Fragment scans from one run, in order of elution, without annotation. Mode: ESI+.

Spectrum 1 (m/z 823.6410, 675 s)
m/z 124.088:88; 184.073:999; 756.550:144; 763.575:112; 764.561:126; 765.582:68; 766.576:126; 820.619:83; 821.621:90; 823.650:179

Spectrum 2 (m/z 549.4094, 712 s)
m/z 97.068:821; 98.040:725; 141.091:725; 142.063:621; 163.114:696; 221.113:658; 269.309:629; 323.134:614; 375.328:733; 405.290:999

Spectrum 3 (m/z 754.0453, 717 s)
m/z 184.073:359; 214.152:179; 243.178:185; 337.268:274; 361.271:172; 573.487:289; 611.540:179; 612.542:195; 697.475:999; 698.468:275

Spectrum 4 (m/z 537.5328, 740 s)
m/z 140.080:86; 251.125:77; 252.283:71; 264.270:88; 281.299:141; 282.276:999; 283.279:236; 291.189:79; 295.183:89; 299.302:117

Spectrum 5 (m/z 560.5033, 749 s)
m/z 89.041:74; 135.083:91; 163.099:95; 256.116:72; 296.144:67; 311.185:70; 430.288:86; 502.407:74; 527.255:84; 560.506:999

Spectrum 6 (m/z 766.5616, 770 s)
m/z 86.099:84; 146.981:191; 164.005:144; 184.071:999; 185.077:184; 561.530:86; 605.550:91; 627.535:100; 707.495:261; 766.559:260

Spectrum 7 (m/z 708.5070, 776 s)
m/z 184.073:362; 495.265:488; 496.267:212; 551.324:545; 552.333:256; 553.325:107; 607.387:999; 608.400:244; 663.451:710; 664.450:288

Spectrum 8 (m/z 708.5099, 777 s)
m/z 184.072:211; 495.265:405; 496.273:91; 551.327:999; 552.329:448; 607.391:907; 608.396:333; 663.452:672; 664.456:283; 665.463:144

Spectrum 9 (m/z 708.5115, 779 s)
m/z 495.266:772; 496.271:219; 551.329:981; 552.333:355; 553.335:75; 607.390:999; 608.393:344; 609.396:112; 663.454:699; 664.455:361

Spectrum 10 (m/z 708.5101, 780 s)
m/z 439.202:117; 495.265:658; 496.265:177; 551.327:902; 552.331:384; 607.389:999; 608.392:372; 609.400:103; 663.452:759; 664.458:390

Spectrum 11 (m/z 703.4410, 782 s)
m/z 184.072:999; 337.272:317; 338.268:206; 495.259:353; 551.326:716; 607.388:408; 663.449:419; 685.436:705; 686.433:290; 701.406:646

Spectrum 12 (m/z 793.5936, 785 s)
m/z 130.099:140; 130.166:86; 146.981:152; 184.073:999; 551.331:103; 605.543:107; 663.456:104; 733.522:210; 734.519:131; 737.532:78

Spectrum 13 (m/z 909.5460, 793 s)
m/z 184.073:419; 283.019:999; 627.532:178; 628.536:119; 629.557:86; 649.522:161; 650.512:103; 782.565:99; 907.526:286; 909.551:354

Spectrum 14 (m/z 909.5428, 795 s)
m/z 184.074:343; 283.017:999; 286.989:167; 627.529:137; 629.548:229; 630.553:116; 649.515:154; 651.539:86; 907.525:135; 909.545:317

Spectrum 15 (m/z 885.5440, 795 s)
m/z 184.073:462; 283.018:999; 284.021:82; 341.301:99; 603.539:135; 604.536:67; 605.546:155; 625.517:77; 627.529:202; 885.539:159

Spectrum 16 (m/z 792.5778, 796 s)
m/z 184.073:982; 185.075:97; 352.281:73; 603.533:99; 604.539:78; 605.548:999; 606.549:433; 607.553:131; 733.510:54; 737.540:62

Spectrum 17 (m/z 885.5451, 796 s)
m/z 184.072:770; 283.018:999; 341.301:149; 603.527:143; 605.547:436; 606.559:115; 625.521:133; 627.527:341; 629.551:181; 885.541:301

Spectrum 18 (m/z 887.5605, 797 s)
m/z 184.071:301; 283.017:999; 341.303:221; 606.544:161; 627.532:405; 628.539:299; 629.552:280; 630.556:150; 885.530:331; 887.555:232

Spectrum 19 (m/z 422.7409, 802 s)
m/z 155.011:352; 213.952:380; 283.957:376; 335.157:391; 337.179:789; 339.216:540; 340.222:380; 345.204:363; 355.189:999; 419.244:435

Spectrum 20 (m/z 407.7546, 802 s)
m/z 124.998:268; 184.073:660; 313.200:332; 321.207:329; 331.213:412; 335.168:521; 336.168:419; 337.185:402; 339.219:455; 355.195:999

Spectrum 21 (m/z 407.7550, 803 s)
m/z 124.999:349; 331.212:421; 335.163:560; 337.173:227; 339.216:509; 347.182:400; 353.185:331; 355.191:999; 356.195:236; 357.227:236

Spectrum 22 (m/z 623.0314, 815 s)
m/z 180.013:272; 331.962:289; 411.979:242; 468.918:261; 477.988:359; 483.877:266; 539.999:727; 559.008:331; 579.357:247; 623.030:999

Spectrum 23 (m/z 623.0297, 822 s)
m/z 351.968:339; 373.394:320; 446.317:384; 473.079:372; 474.795:342; 477.989:362; 488.871:323; 540.001:892; 541.018:356; 623.024:999

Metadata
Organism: Homo sapiens
MS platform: maXis
Extract: ethyl acetate and methanol
Method: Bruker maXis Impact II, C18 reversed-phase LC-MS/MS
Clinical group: cystic fibrosis
Material: sputum
Project: Longitudinal CF Sputum Samples
Repository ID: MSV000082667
